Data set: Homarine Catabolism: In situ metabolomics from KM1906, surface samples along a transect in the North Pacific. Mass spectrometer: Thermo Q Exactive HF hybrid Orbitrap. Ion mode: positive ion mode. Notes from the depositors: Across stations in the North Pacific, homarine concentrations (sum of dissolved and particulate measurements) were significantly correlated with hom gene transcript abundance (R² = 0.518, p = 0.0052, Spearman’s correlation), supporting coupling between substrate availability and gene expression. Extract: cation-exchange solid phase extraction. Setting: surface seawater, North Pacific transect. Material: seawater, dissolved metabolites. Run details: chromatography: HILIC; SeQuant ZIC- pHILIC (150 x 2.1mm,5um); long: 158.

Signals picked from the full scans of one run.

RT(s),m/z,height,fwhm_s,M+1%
271,383.153,2.0e5,46,-
272,100.076,2.2e5,22,-
274,130.159,2.1e5,159,-
277,116.107,2.9e5,58,-
279,85.052,4.7e5,20,-
281,75.100,2.1e5,11,-
283,116.107,2.9e5,9,-
283,100.113,1.3e5,43,-
284,84.064,1.6e5,61,-
285,132.102,2.8e5,41,-
287,96.045,5.4e6,28,-
287,89.108,1.9e5,75,-
290,97.048,3.0e5,27,-
290,100.076,2.0e5,21,-
290,75.101,2.0e5,7,-
290,141.047,1.3e5,33,-
298,296.046,3.2e6,354,-
298,341.104,5.9e5,199,-
299,61.040,1.1e5,55,-
301,297.050,1.5e5,340,-
305,276.196,6.6e5,874,20
306,339.346,1.6e5,449,-
306,114.067,8.8e4,33,-
307,107.967,2.3e5,42,-
311,338.342,5.9e5,840,-
311,143.084,1.0e5,5,-
314,70.066,3.5e5,8,-
318,95.025,1.5e5,231,-
320,520.356,1.0e5,35,-
320,292.014,1.0e5,221,-
321,136.051,1.1e5,29,-
321,166.098,8.9e4,351,-
322,112.062,1.1e5,13,-
322,135.097,9.4e4,10,-
324,89.108,1.2e5,24,-
327,100.076,2.1e5,83,-
328,124.087,6.3e5,175,-
328,97.085,2.7e5,13,-
330,339.265,2.7e5,357,-
331,98.091,9.5e4,14,-
331,265.004,2.3e5,466,-
332,135.097,1.5e5,23,-
333,181.102,2.9e5,28,-
337,100.113,1.4e5,113,-
338,84.064,1.6e5,187,-
338,313.144,1.0e5,321,-
338,144.084,8.8e4,33,-
340,124.087,6.2e5,12,-
340,140.068,2.0e5,34,-
340,98.091,1.0e5,17,-
341,96.081,3.9e5,4,-
342,141.074,4.8e7,34,5
342,142.080,1.5e7,34,8
342,138.055,8.2e5,34,10
344,97.085,3.9e5,17,-
344,199.127,1.9e5,31,-
345,61.040,5.4e5,8,-
345,132.102,3.4e5,69,-
347,83.061,3.6e6,609,-
351,70.066,3.5e5,14,-
351,118.123,1.6e5,26,-
352,61.040,8.0e5,19,-
358,112.062,1.2e5,18,-
358,102.092,9.5e4,124,-
362,130.159,2.6e5,125,-
363,174.137,1.9e5,36,-
363,128.131,1.1e5,29,-
366,96.081,4.2e5,78,-
379,75.100,2.1e5,23,-
380,124.087,6.9e5,86,-
384,141.113,8.8e4,6,-
387,248.170,1.5e5,292,-
388,128.954,2.6e5,53,-
390,88.113,9.1e4,50,-
391,75.100,2.1e5,7,-
393,125.071,2.3e5,162,-
394,247.167,1.2e6,364,-
394,137.046,1.1e5,32,-
399,141.066,1.8e5,34,9
411,139.050,1.1e5,24,-
412,70.066,4.3e5,102,-
412,132.102,2.6e5,36,-
412,80.050,9.6e4,156,-
413,112.062,2.7e5,11,-
413,95.061,1.6e5,73,-
413,127.073,1.1e5,33,-
416,287.008,1.4e5,23,-
416,245.981,1.2e5,26,-
418,141.074,5.1e5,6,-
418,98.072,1.9e5,236,-
418,142.080,1.6e5,5,-
419,132.102,2.7e5,5,-
420,76.076,1.0e6,24,4
425,118.052,9.4e4,8,-
427,131.118,2.0e5,172,-
428,117.049,3.5e6,23,-
428,100.113,1.5e5,204,-
430,96.081,3.7e5,36,-
430,139.030,1.4e5,23,-
430,115.123,3.3e5,122,-
430,132.102,2.7e5,34,-
430,225.208,1.4e5,133,-
431,89.108,2.0e5,112,-
431,167.154,1.3e5,170,18
434,124.087,5.5e5,6,-
437,64.017,1.9e5,26,-
440,124.087,5.8e5,266,-
440,141.114,1.4e5,124,-
440,181.012,4.9e7,23,3
440,180.008,8.2e5,23,-
441,171.113,9.4e5,238,11
441,89.108,2.4e5,13,-
441,272.970,1.5e5,438,-
441,119.992,1.1e5,25,-
442,62.061,6.1e5,87,-
443,183.016,1.8e5,22,-
447,128.954,4.6e5,34,-
447,125.071,2.3e5,133,-
449,75.100,2.5e5,166,-
450,75.056,1.3e5,26,-
450,118.087,1.2e7,23,5
450,124.100,1.0e7,23,-
450,123.097,2.6e5,21,-
450,86.061,2.1e5,89,-
451,133.099,3.4e5,22,-
451,61.040,2.1e5,100,-
452,130.159,1.8e5,56,-
453,218.970,1.2e5,19,-
453,123.103,1.0e5,21,-
454,89.108,2.0e5,17,-
454,87.094,1.2e5,20,-
455,64.017,2.0e5,46,-
460,194.085,2.6e5,234,-
463,97.085,1.7e5,24,-
464,139.143,1.6e5,15,-
466,96.081,2.5e5,23,-
467,100.076,2.5e5,98,-
468,75.056,1.3e5,27,-
472,140.034,2.4e5,20,6
472,139.143,1.7e5,12,8
472,128.071,9.7e4,20,-
479,208.116,1.7e5,21,-
479,116.107,1.5e5,193,9
479,191.090,1.4e5,20,14
483,138.055,2.5e5,22,-
484,102.128,1.2e5,27,-
489,119.069,1.7e5,44,-
489,62.983,1.6e5,96,-
490,96.081,2.3e5,8,-
490,112.062,1.9e5,11,-
492,100.076,2.1e5,12,-
493,70.066,2.5e5,22,-
494,163.050,1.5e5,19,-
494,190.050,1.1e5,21,-
496,96.081,2.3e5,10,-
499,117.066,9.5e4,20,-
501,190.108,5.1e5,186,-
502,124.898,1.8e5,21,-
503,139.050,1.2e5,7,-
505,126.896,1.8e5,21,-
505,89.108,1.6e5,91,-
506,86.061,2.2e5,54,-
508,265.177,8.8e4,79,-
509,155.054,2.9e6,20,4
509,122.081,2.3e6,19,4
509,177.036,5.6e5,23,-
509,96.081,2.1e5,17,-
509,119.069,1.5e5,19,-
509,200.112,1.4e5,19,-
510,84.064,1.6e5,79,-
512,139.018,1.6e5,62,-
512,87.092,1.6e5,27,-
517,121.032,8.4e5,19,-
519,140.034,1.0e5,20,-
520,86.061,2.2e5,9,-
524,126.137,8.6e5,20,6
524,80.132,2.5e5,19,7
527,213.099,2.6e5,272,-
528,234.077,7.0e5,223,-
528,96.081,1.9e5,121,-
532,86.061,2.3e5,14,-
533,212.095,3.6e6,287,-
533,128.954,6.0e5,102,-
533,106.087,2.3e5,32,5
533,119.069,1.5e5,16,-
533,102.128,1.4e5,165,-
535,95.025,1.6e5,27,-
535,127.050,9.4e4,18,-
538,183.965,1.0e5,17,-
539,62.983,2.0e5,35,-
539,278.903,1.3e5,49,-
541,155.082,1.5e5,16,-
541,130.159,1.5e5,280,-
543,138.974,1.8e5,18,-
544,113.035,2.2e5,19,-
547,95.025,2.4e5,18,-
548,116.071,5.4e5,20,7
550,194.118,2.2e5,130,14
552,77.110,2.6e5,18,-
553,123.115,4.1e6,18,6
553,122.109,9.7e5,19,-
553,121.102,2.4e5,19,-
558,80.949,4.1e5,26,-
558,82.946,1.3e5,11,-
558,292.036,1.1e5,28,-
560,75.056,1.5e5,69,-
565,84.064,1.3e5,46,-
565,140.959,9.2e4,200,-
566,112.062,2.6e5,11,-
566,75.100,2.1e5,6,-
568,97.992,1.2e5,86,-
572,100.076,2.0e5,175,-
573,111.092,2.7e5,25,-
573,115.123,1.9e5,11,-
573,95.050,9.5e4,167,-
574,132.102,2.4e5,24,10
575,105.074,1.5e5,248,-
575,86.061,2.3e5,55,-
577,75.100,2.0e5,46,-
578,89.035,2.7e5,17,-
580,64.017,2.6e5,28,-
584,111.092,2.3e5,8,-
589,115.123,1.7e5,12,-
589,162.113,1.1e5,19,-
590,135.048,3.4e6,16,5
590,111.092,2.5e5,10,-
591,104.071,3.1e6,256,-
591,169.072,8.7e5,16,6
591,191.054,3.5e5,15,-
591,119.069,1.6e5,126,-
597,64.017,2.8e5,30,-
598,111.092,2.3e5,75,-
598,129.066,2.0e5,17,-
603,236.149,1.1e5,16,-
607,139.123,1.8e5,29,-
608,275.992,2.1e5,17,-
609,204.054,1.1e5,69,-
618,90.056,1.0e5,18,-
619,64.017,2.8e5,8,-
627,64.017,2.7e5,8,-
627,294.952,9.3e4,125,-
632,84.064,1.1e5,219,-
634,61.040,2.1e5,125,-
637,139.123,1.5e5,87,-
640,62.983,2.5e5,77,-
640,95.050,1.0e5,80,-
643,93.074,1.2e5,3,-
645,125.071,1.2e5,491,-
651,130.047,7.5e5,17,2
652,174.011,3.9e5,17,-
652,152.029,3.2e5,17,-
652,193.053,1.4e5,16,-
654,111.069,9.7e4,20,-
657,93.074,2.2e6,18,3
657,157.074,3.4e5,21,-
657,90.056,1.2e5,20,-
658,137.038,1.6e5,18,-
660,89.108,1.1e5,149,-
663,132.077,6.7e5,15,-
663,75.056,1.9e5,110,-
678,64.017,3.3e5,59,-
679,100.076,1.7e5,12,-
686,95.050,1.2e5,47,-
687,111.092,1.9e5,19,-
687,367.094,1.7e5,220,-
688,309.041,1.3e5,510,-
689,62.061,8.9e5,417,-
690,60.065,1.4e5,418,-
691,353.056,3.1e6,16,10
691,375.038,9.5e5,17,-
691,397.020,3.3e5,18,-
691,141.047,1.5e5,17,-
692,431.033,3.9e5,16,-
692,453.015,3.3e5,18,18
693,474.998,1.4e5,17,15
694,376.041,1.0e5,17,-
695,103.062,1.4e5,28,-
696,87.092,8.9e4,189,-
699,100.113,2.9e5,45,7
699,90.056,1.7e5,17,-
699,365.106,1.3e5,71,-
703,75.056,2.0e5,50,-
706,64.017,3.4e5,22,-
707,106.050,9.1e4,20,-
710,98.072,1.8e5,125,-
711,112.062,2.8e5,10,-
711,76.040,1.6e5,16,-
713,100.076,2.1e5,64,-
714,61.040,2.3e5,80,-
716,75.100,1.9e5,113,-
718,356.881,1.2e5,164,-
719,148.061,1.0e5,16,-
721,64.017,3.6e5,33,-
721,98.072,1.9e5,9,-
723,164.067,1.3e5,261,8
724,123.041,1.6e5,263,-
726,278.903,2.2e5,171,-
730,111.092,1.9e5,68,-
730,162.053,1.1e5,13,-
731,300.885,9.4e4,164,-
732,139.018,4.7e5,285,-
733,62.983,3.1e5,100,-
733,218.937,1.3e5,175,-
734,168.946,1.0e5,51,-
737,95.050,1.4e5,52,-
737,144.928,9.2e4,168,-
741,75.056,2.0e5,23,-
743,139.123,1.5e5,47,-
743,483.111,9.2e4,18,-
745,64.017,2.7e5,7,-
745,75.100,1.7e5,66,-
745,211.042,1.7e5,17,-
748,377.146,4.7e6,15,1
748,371.187,2.6e5,14,-
748,399.128,2.5e5,17,-
749,372.191,2.0e6,15,1
749,376.143,6.1e5,15,-
749,731.303,2.0e5,9,-
749,461.129,1.9e5,18,-
750,75.056,2.0e5,5,-
752,167.023,3.7e5,14,4
752,521.180,1.8e5,11,-
752,393.120,1.3e5,14,-
753,189.005,2.4e5,16,6
754,64.017,2.5e5,7,-
759,173.031,4.5e5,14,4
759,98.072,1.8e5,47,-
759,127.025,1.2e5,14,-
760,216.995,3.6e5,13,-
760,195.013,1.6e5,12,-
760,95.050,1.3e5,26,-
762,238.977,1.0e5,12,-
768,278.903,1.7e5,70,-
768,218.937,1.0e5,78,-
768,61.040,2.3e5,73,-
771,128.954,1.2e6,96,-
771,168.946,9.7e4,79,-
773,64.017,2.6e5,61,-
777,202.922,1.0e5,95,-
786,100.076,1.8e5,43,9
788,112.062,1.4e5,14,-
788,95.050,1.4e5,12,-
788,100.113,1.1e5,532,-
790,144.928,1.1e5,95,-
791,234.918,9.2e4,72,-
795,139.123,1.3e5,47,-
797,95.050,1.4e5,7,-
800,75.100,1.6e5,7,-
800,95.050,1.3e5,4,-
801,124.087,2.9e5,23,-
801,111.092,1.9e5,72,-
801,98.072,1.8e5,92,-
804,75.056,2.2e5,10,-
804,162.929,9.6e4,96,-
805,62.983,3.4e5,104,-
805,95.050,1.4e5,7,-
814,75.056,2.4e5,6,-
814,95.050,1.4e5,30,8
816,400.888,2.5e5,75,-
816,396.917,1.5e5,100,26
816,391.961,1.0e5,103,24
816,322.910,9.3e4,94,-
821,64.017,2.0e5,23,-
823,61.040,2.3e5,41,-
827,75.056,2.2e5,25,-
831,124.087,2.7e5,20,-
831,139.123,1.2e5,393,-
831,84.064,8.9e4,17,-
834,246.965,3.4e5,17,8
835,268.947,1.0e5,18,-
838,287.991,2.4e5,18,-
841,100.076,1.7e5,33,-
842,75.100,1.4e5,56,-
842,84.064,9.5e4,308,-
843,124.087,2.7e5,18,-
845,95.050,1.5e5,15,9
847,64.017,1.8e5,17,-
849,100.076,1.7e5,8,-
851,75.056,2.3e5,12,-
852,111.092,1.7e5,27,-
855,164.921,4.3e5,9,-
858,262.888,4.2e5,8,-
858,382.837,1.0e5,7,-
859,257.933,1.6e5,14,-
862,137.983,2.9e5,24,-
862,268.015,2.8e5,997,-
863,252.977,2.2e5,22,-
863,111.092,1.7e5,409,-
863,72.081,1.1e5,6,-
866,593.004,1.5e5,10,10
866,482.966,1.1e5,17,-
866,712.954,9.2e4,15,21
867,478.010,1.3e5,13,-
867,707.998,9.8e4,12,14
867,230.995,9.5e4,14,-
868,250.988,2.6e6,1031,-
868,133.028,5.7e5,15,-
868,248.022,3.4e5,14,-
868,363.016,1.3e5,14,-
868,597.960,1.2e5,16,-
